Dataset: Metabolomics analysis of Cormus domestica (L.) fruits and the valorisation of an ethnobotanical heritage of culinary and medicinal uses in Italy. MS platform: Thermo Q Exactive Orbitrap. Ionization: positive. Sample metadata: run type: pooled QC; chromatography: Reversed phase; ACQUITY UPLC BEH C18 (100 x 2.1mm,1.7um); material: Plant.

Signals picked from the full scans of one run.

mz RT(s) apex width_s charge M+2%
282.279 10 1.6e7 25 1 -
130.159 10 1.1e7 25 - -
86.993 23 5.3e7 1 - -
105.003 24 2.9e8 1 1 15
114.987 24 2.2e7 2 1 11
101.008 24 2.6e8 2 1 13
84.960 24 2.1e8 2 1 1
86.993 24 1.3e8 2 1 15
128.019 24 1.3e8 2 1 14
147.014 24 1.1e8 2 1 62
130.965 24 9.3e7 2 1 1
132.998 24 9.3e7 2 1 2
142.035 24 8.9e7 2 1 14
125.986 24 6.6e7 2 1 -
110.009 24 6.0e7 2 1 13
106.004 24 4.0e7 2 1 -
151.009 24 3.2e7 2 1 38
102.009 24 3.1e7 2 1 3
129.020 24 1.6e7 2 1 -
200.973 24 1.4e7 2 1 36
214.917 24 1.1e7 2 - -
133.999 24 1.0e7 2 - -
119.019 25 7.1e8 2 1 15
133.034 25 4.0e8 2 1 14
116.986 25 3.4e8 2 1 1
102.970 25 3.0e8 2 1 1
134.996 25 1.9e8 2 1 1
120.981 25 1.5e8 2 1 1
148.976 25 9.8e7 2 1 1
120.020 25 9.2e7 2 1 3
137.029 25 7.8e7 2 1 17
232.999 25 6.8e7 2 1 27
162.991 25 6.0e7 2 1 1
216.950 25 5.4e7 2 - -
218.983 25 5.3e7 2 1 27
134.035 25 4.8e7 2 1 4
123.014 25 4.3e7 3 1 15
151.045 25 4.1e7 3 1 15
106.004 25 4.0e7 2 1 -
165.024 25 3.8e7 2 1 21
230.966 25 3.3e7 2 - -
143.997 25 2.9e7 2 1 -
234.961 25 2.3e7 2 1 16
247.015 25 2.1e7 2 1 27
248.977 25 1.8e7 2 1 15
232.928 25 1.4e7 2 - -
166.986 25 1.4e7 2 - -
214.988 25 1.4e7 2 - -
158.012 25 1.4e7 2 - -
148.014 25 1.3e7 2 1 18
91.024 25 1.3e7 2 - -
138.030 25 1.1e7 2 1 -
181.002 25 1.1e7 2 - -
143.035 25 1.1e7 2 1 9
179.040 25 1.0e7 2 1 17
236.904 26 1.3e7 1 1 27
320.866 26 2.7e7 1 1 34
336.843 26 1.1e7 1 - -
122.924 26 3.3e8 2 - -
290.847 26 2.8e8 2 1 28
206.886 26 1.4e8 2 1 22
124.922 26 5.1e7 2 - -
542.731 26 5.0e7 1 1 48
458.769 26 4.9e7 2 1 43
374.808 26 3.1e7 2 - -
274.873 26 2.7e7 2 - -
376.806 26 1.1e7 1 - -
442.795 26 1.0e7 2 - -
104.107 27 7.7e8 1 1 -
212.851 27 2.3e7 1 - -
174.896 27 1.9e7 1 - -
221.042 27 2.6e9 1 1 7
219.026 27 2.2e9 2 1 7
201.016 27 4.9e7 1 1 8
279.047 27 4.1e7 1 1 -
249.037 27 3.4e7 2 1 7
296.066 27 2.4e7 1 1 -
156.042 27 1.9e7 1 - -
205.068 28 2.7e8 2 1 1
383.094 28 1.1e8 2 1 6
85.028 28 9.2e7 1 - -
543.131 28 2.0e7 1 1 -
134.044 28 1.6e7 2 - -
233.005 28 1.4e7 1 - -
106.050 28 1.4e7 2 - -
87.044 28 1.4e7 1 1 -
103.039 28 1.3e7 1 - -
90.055 28 1.2e7 1 - -
381.079 28 2.2e8 2 1 5
258.110 28 3.0e7 2 1 -
130.050 28 2.0e7 2 - -
147.076 28 1.9e7 2 - -
133.060 28 1.5e7 2 1 -
120.065 28 1.2e7 2 - -
204.086 28 9.9e7 4 1 -
166.053 28 5.9e7 2 1 5
363.068 28 5.2e7 2 1 6
99.044 28 4.4e7 2 - -
146.081 28 4.2e7 2 1 -
148.060 28 3.9e7 4 - -
266.123 28 2.3e7 2 1 -
525.121 28 1.8e7 2 1 -
345.139 28 1.7e7 3 1 -
138.055 28 1.6e7 3 - -
285.118 28 1.4e7 2 1 -
309.118 29 1.8e7 2 1 -
507.191 29 1.3e7 2 1 -
116.070 29 1.1e9 1 1 -
325.113 29 3.9e8 4 1 3
289.091 29 7.7e7 4 1 3
307.102 29 2.6e7 4 1 -
229.070 29 2.6e7 3 1 -
247.081 29 2.3e7 4 1 -
259.081 29 1.7e7 4 1 -
272.112 29 1.5e7 2 1 -
199.060 29 1.2e7 4 1 -
117.074 29 6.5e7 2 1 -
271.081 29 4.3e7 4 1 -
70.065 29 1.8e7 2 - -
458.186 29 1.4e7 1 1 -
296.134 29 1.0e7 2 - -
136.062 30 8.3e7 2 1 -
279.071 30 4.2e7 2 1 -
229.154 30 4.1e7 2 1 -
134.081 30 2.2e7 2 - -
253.070 30 1.8e7 4 1 -
160.097 30 1.8e7 2 1 -
335.037 30 1.7e7 2 1 -
278.123 30 1.5e7 2 1 -
281.086 30 1.4e7 2 - -
146.092 30 1.2e7 2 - -
132.102 30 1.1e7 2 - -
268.104 30 2.7e7 2 1 -
170.081 30 1.8e7 2 1 -
241.154 30 1.7e7 2 1 -
206.102 30 1.1e7 3 1 -
128.070 30 8.7e7 4 1 -
183.086 31 9.1e8 5 1 1
127.039 31 4.3e8 3 1 -
145.049 31 3.5e8 3 1 1
85.028 31 2.8e8 3 1 1
129.054 31 2.7e8 4 1 1
165.076 31 2.4e8 4 1 1
147.065 31 1.7e8 5 1 1
111.044 31 1.1e8 5 1 -
130.086 31 7.6e7 3 1 -
109.028 31 4.7e7 6 1 -
103.039 31 2.8e7 12 1 -
174.076 31 2.2e7 3 1 -
261.037 31 2.0e7 3 1 -
81.033 31 1.7e7 5 - -
223.060 31 1.6e7 4 - -
222.097 31 1.2e7 3 1 -
101.060 31 1.2e7 6 - -
423.089 31 1.0e7 4 1 -
97.028 31 1.6e8 6 1 -
163.060 31 1.1e8 9 - -
99.044 31 9.8e7 3 1 -
342.139 31 4.6e7 4 1 -
159.065 31 2.9e7 3 1 -
83.049 31 2.3e7 5 1 -
367.121 31 1.5e7 2 1 -
188.091 31 1.3e7 3 1 -
347.094 31 1.3e7 3 1 -
85.028 31 3.0e8 2 1 1
98.984 31 4.6e7 3 - -
141.054 31 1.2e7 6 1 -
205.068 31 2.9e8 2 1 1
118.086 31 8.3e7 3 1 -
298.149 31 1.1e7 4 1 -
203.052 32 4.6e8 3 1 1
85.028 32 2.8e8 2 - -
180.086 32 1.2e8 5 1 1
198.097 32 1.0e8 4 1 1
365.105 32 9.6e7 3 1 3
117.054 32 7.7e7 14 1 -
115.039 32 4.0e7 12 - -
360.149 32 3.8e7 3 1 4
383.115 32 2.3e7 3 1 -
226.128 32 2.1e7 6 1 -
193.070 32 1.9e7 5 1 -
161.044 32 1.6e7 13 1 -
133.049 32 1.5e7 10 1 -
233.063 32 1.6e7 3 1 -
143.034 33 1.0e7 6 - -
231.084 33 6.2e7 4 1 -
319.063 34 3.9e7 4 1 2
314.108 34 2.5e7 4 1 3
217.068 34 1.5e7 4 1 -
157.011 35 1.4e8 4 1 -
89.023 35 1.9e7 5 - -
130.159 35 1.6e7 150 - -
215.052 35 1.1e7 5 1 -
89.060 35 1.7e7 7 1 -
210.097 35 1.1e7 5 1 -
85.028 35 1.5e8 2 - -
254.159 36 1.0e7 5 - -
85.028 36 1.5e8 2 - -
85.028 38 9.8e7 2 - -
229.154 40 1.4e7 4 1 -
